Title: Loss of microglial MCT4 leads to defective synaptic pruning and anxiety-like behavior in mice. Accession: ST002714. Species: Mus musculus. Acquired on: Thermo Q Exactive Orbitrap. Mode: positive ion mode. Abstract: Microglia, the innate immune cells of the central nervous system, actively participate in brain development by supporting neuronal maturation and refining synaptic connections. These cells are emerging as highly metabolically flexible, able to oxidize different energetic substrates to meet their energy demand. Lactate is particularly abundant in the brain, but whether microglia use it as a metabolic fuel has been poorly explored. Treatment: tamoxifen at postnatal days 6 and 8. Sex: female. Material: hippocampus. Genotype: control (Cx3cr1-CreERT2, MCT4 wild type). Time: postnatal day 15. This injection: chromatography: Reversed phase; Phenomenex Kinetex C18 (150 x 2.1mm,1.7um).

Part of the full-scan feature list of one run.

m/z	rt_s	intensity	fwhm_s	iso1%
77.001	75	3.9e4	12	-
77.043	75	3.1e4	7	-
199.988	76	6.0e5	48	-
171.993	76	4.5e5	41	-
154.984	76	1.6e5	5	-
116.962	76	1.4e5	54	-
182.977	76	9.3e4	6	-
238.928	76	7.4e4	35	-
189.477	76	6.8e4	11	-
323.888	76	5.7e4	19	-
149.060	76	5.7e4	14	-
326.920	76	4.3e4	7	-
280.962	76	4.1e4	2	-
170.961	76	3.9e4	5	-
164.137	76	3.9e4	7	-
110.028	76	3.8e4	14	-
170.958	76	3.5e4	6	-
225.996	76	3.4e4	2	-
141.965	76	3.3e4	2	-
417.847	76	3.0e4	2	-
144.066	76	2.8e4	2	-
139.999	76	2.7e4	3	-
113.960	76	1.4e5	5	-
101.528	76	7.6e4	17	-
111.024	76	7.2e4	4	-
112.520	76	6.1e4	7	-
230.009	76	4.7e4	4	-
94.521	76	3.9e4	7	-
366.865	76	3.7e4	11	-
100.029	76	3.7e4	3	-
78.500	76	3.4e4	4	-
94.065	76	3.3e4	3	-
221.122	76	3.3e4	4	-
84.081	77	7.0e4	62	-
173.079	77	3.8e4	8	-
127.972	77	3.2e4	5	-
87.055	77	3.1e4	6	-
254.949	77	5.1e4	26	-
183.986	77	1.2e5	4	-
101.509	77	5.5e4	31	-
285.893	77	5.1e4	27	-
123.965	77	3.2e4	3	-
153.011	77	3.1e4	6	-
138.991	77	2.8e4	2	-
100.039	78	3.5e4	4	-
86.007	78	3.7e4	6	-
113.969	79	1.1e5	4	-
83.038	79	7.8e4	4	-
350.058	79	4.1e4	12	-
113.970	79	4.0e4	5	-
98.961	79	3.6e4	2	-
257.968	79	3.3e4	2	-
100.033	79	2.0e5	34	-
222.504	79	6.0e4	24	-
214.026	79	5.2e4	3	-
131.979	79	4.3e4	4	-
172.019	79	3.5e4	4	-
140.951	79	3.3e4	5	-
168.964	79	3.2e4	2	-
182.996	79	3.2e4	3	-
114.961	79	6.9e4	52	-
150.996	79	3.3e4	3	-
157.123	79	2.7e4	5	-
158.045	80	3.5e4	6	-
116.524	80	3.5e4	6	-
155.071	80	3.3e4	7	-
107.951	80	3.1e4	3	-
110.017	80	1.3e5	3	-
120.966	80	4.6e4	24	-
148.532	80	3.6e4	4	-
417.847	80	3.4e4	3	-
184.961	80	3.0e4	2	-
155.001	80	2.9e4	6	-
125.003	81	3.4e4	10	-
129.091	81	3.2e4	6	-
100.011	81	3.4e5	53	-
113.960	81	1.3e5	8	-
131.011	81	3.2e4	3	-
84.960	81	2.9e5	49	-
108.959	81	2.5e5	19	-
307.083	81	1.2e5	9	-
154.942	81	6.4e4	18	-
111.023	81	5.4e4	4	-
115.979	81	4.3e4	30	-
271.001	81	4.1e4	7	-
152.057	81	3.4e4	2	-
153.033	81	3.4e4	5	-
225.996	81	3.2e4	5	-
88.953	81	3.0e4	7	-
248.901	82	7.3e4	27	-
98.961	82	3.8e4	4	-
130.492	82	3.4e4	3	-
124.087	82	3.3e4	2	-
245.945	82	3.0e4	3	-
197.154	82	2.7e4	2	-
117.970	82	2.6e4	4	-
180.160	82	3.5e4	3	-
168.010	82	3.5e4	5	-
86.026	82	2.5e4	3	-
82.537	83	3.9e5	59	-
133.975	83	1.0e5	13	-
90.948	83	3.1e5	26	-
118.943	83	1.1e5	18	-
104.524	83	1.1e5	12	-
136.953	83	7.8e4	15	-
128.020	83	7.3e4	12	-
142.978	83	6.4e4	28	-
177.980	83	5.5e4	27	-
169.123	83	4.5e4	27	-
141.965	83	4.3e4	8	-
118.032	83	3.9e4	4	-
195.100	83	3.4e4	3	-
136.076	83	3.2e4	6	-
89.002	83	3.2e4	5	-
133.979	83	2.9e4	2	-
225.132	83	2.8e4	3	-
102.970	83	3.8e5	22	-
148.977	83	2.5e5	32	-
176.972	83	2.5e5	32	-
126.990	83	1.1e5	39	-
182.977	83	9.4e4	7	-
162.008	83	8.9e4	23	-
118.968	83	6.8e4	26	-
204.967	83	5.0e4	14	-
162.968	83	4.9e4	34	-
147.990	83	4.9e4	30	-
97.065	83	4.6e4	31	-
91.529	83	4.1e4	5	-
137.096	83	4.0e4	11	-
106.992	83	3.8e4	11	-
187.964	83	3.6e4	8	-
213.018	83	3.3e4	6	-
93.024	83	2.9e4	3	-
181.015	83	2.9e4	3	-
152.947	84	8.6e4	15	-
107.529	84	8.3e4	2	-
115.029	84	4.6e4	25	-
112.510	84	4.4e4	5	-
182.996	84	4.0e4	5	-
136.931	84	3.1e4	3	-
173.001	84	4.8e4	10	-
128.046	84	3.7e4	9	-
201.991	84	3.3e4	3	-
219.988	84	3.2e4	5	-
85.029	84	3.2e4	4	-
120.981	85	2.5e5	10	-
91.524	85	1.1e5	16	-
160.973	85	1.0e5	26	-
173.985	85	5.1e4	22	-
125.038	85	3.0e4	2	-
157.029	85	2.9e4	2	-
111.023	85	7.0e4	2	-
144.957	85	5.4e4	47	-
137.024	85	3.9e4	11	-
81.015	86	8.6e4	12	-
93.016	86	6.8e4	17	-
139.048	86	6.6e4	23	-
391.284	86	4.7e4	24	-
195.138	86	4.2e4	31	-
104.532	86	4.0e4	3	-
107.951	86	3.8e4	6	-
339.861	86	4.5e4	13	-
227.201	86	3.8e4	19	-
199.169	86	2.4e4	3	-
142.962	86	1.9e5	55	-
79.520	86	1.3e5	18	-
97.534	86	5.4e4	15	-
151.938	86	4.8e4	25	-
129.091	86	3.8e4	3	-
109.065	86	2.8e4	2	-
88.525	87	4.7e4	12	-
417.847	87	3.8e4	5	-
327.080	87	3.1e4	4	-
119.026	87	3.1e4	2	-
98.014	87	2.9e5	54	-
113.960	87	1.5e5	9	-
87.004	87	4.6e5	27	-
73.065	87	1.6e5	52	-
117.028	87	7.8e4	9	-
77.001	87	4.6e4	18	-
143.959	87	4.6e4	38	-
120.015	87	4.5e4	2	-
211.132	87	4.4e4	10	-
97.076	87	4.4e4	8	-
212.001	87	3.5e4	5	-
181.123	87	3.3e4	2	-
143.107	87	3.2e4	5	-
100.510	88	2.9e5	52	-
110.016	88	1.9e5	9	-
182.978	88	1.1e5	11	-
186.118	88	2.6e4	4	-
114.964	88	4.4e5	55	-
200.973	88	2.3e5	61	-
99.011	88	2.1e5	51	-
100.076	88	1.1e5	14	-
104.107	88	1.1e5	3	-
161.970	88	6.0e4	28	-
149.024	88	4.9e4	17	-
124.544	88	3.8e4	3	-
164.136	88	3.7e4	18	-
